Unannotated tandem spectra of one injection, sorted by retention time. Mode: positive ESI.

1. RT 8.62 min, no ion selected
mz,intensity
680.456,100
766.556,83
812.549,44
788.544,44
816.597,40
681.444,33
767.573,32
740.558,31
794.606,23
840.685,21
813.556,20
814.556,19
789.525,17
768.599,16
817.596,15
741.628,12
815.563,11
792.605,9

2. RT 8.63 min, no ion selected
mz,intensity
680.451,100
766.583,75
812.549,40
788.548,38
816.593,35
681.451,29
767.574,26
740.570,23
794.592,20
840.611,18
813.559,17
817.617,16
789.573,15
814.590,15
768.550,12
741.599,8
795.646,8
815.614,8

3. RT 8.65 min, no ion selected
mz,intensity
680.447,100
766.574,83
812.539,44
788.538,44
816.613,42
681.456,35
767.580,33
740.566,31
794.607,25
817.608,20
840.611,20
813.568,19
814.568,18
789.529,17
768.631,14
815.574,11
795.627,11
679.436,10

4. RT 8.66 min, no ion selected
mz,intensity
680.438,100
766.578,72
812.570,40
816.585,39
788.566,39
681.448,36
767.595,29
740.562,27
794.608,22
840.591,20
813.561,17
789.563,17
814.572,17
817.590,16
768.587,11
741.537,11
792.577,9
815.576,9

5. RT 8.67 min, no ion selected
mz,intensity
680.432,100
766.566,86
816.583,43
812.658,41
788.551,39
767.572,30
681.449,30
740.621,25
794.622,22
840.583,18
789.568,18
813.573,18
817.581,18
814.562,17
768.571,13
741.550,11
795.683,10
815.575,9

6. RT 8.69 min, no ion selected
mz,intensity
680.440,100
766.572,80
788.535,42
816.599,41
812.640,40
681.442,36
767.565,33
740.546,30
794.615,23
840.591,19
813.576,18
789.568,16
817.629,16
814.582,15
768.581,13
741.525,11
795.629,10
815.502,9

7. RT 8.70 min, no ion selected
mz,intensity
680.433,100
766.577,72
812.557,41
788.552,39
816.602,37
767.562,31
681.451,27
740.565,26
794.613,21
840.691,18
813.545,18
817.585,16
814.562,16
789.587,15
768.622,13
795.611,9
815.560,9
841.571,8

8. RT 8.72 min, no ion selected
mz,intensity
680.439,100
766.567,75
812.565,40
788.565,40
816.600,38
681.437,35
767.573,32
740.635,24
794.712,21
813.550,20
840.593,19
814.580,18
817.587,18
789.642,17
768.587,14
841.608,10
815.563,10
741.533,9

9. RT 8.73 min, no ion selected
mz,intensity
680.446,100
766.569,81
812.559,42
788.546,41
816.611,37
681.450,34
767.575,33
740.561,27
813.576,22
794.589,20
840.604,20
789.645,20
814.591,18
817.618,14
768.594,14
795.585,11
741.517,10
792.593,9

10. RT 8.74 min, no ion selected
mz,intensity
680.427,100
766.574,77
788.549,44
816.616,39
812.557,35
767.567,33
681.449,32
740.540,27
794.612,21
814.568,20
840.598,20
789.556,19
817.596,18
813.552,17
768.604,14
815.543,11
838.569,9
741.552,9

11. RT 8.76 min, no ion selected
mz,intensity
680.437,100
766.565,71
788.560,45
812.541,40
816.590,39
681.444,35
767.659,31
740.559,25
794.598,24
813.536,20
840.594,19
817.587,16
789.568,15
814.672,14
768.567,12
795.628,10
815.635,9
792.673,9

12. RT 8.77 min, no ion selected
mz,intensity
680.443,100
766.573,74
788.543,42
812.573,36
681.442,35
816.589,34
767.563,32
740.559,24
794.588,22
814.552,19
840.587,18
813.559,17
789.579,16
817.622,14
768.584,12
741.564,10
815.584,9
795.621,9

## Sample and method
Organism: Mus musculus
Mass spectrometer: TSQ Altis
This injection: material: cerebrum (brain); treatment: PLX5622 diet (microglial depletion); sample source: Cerebrum
Title: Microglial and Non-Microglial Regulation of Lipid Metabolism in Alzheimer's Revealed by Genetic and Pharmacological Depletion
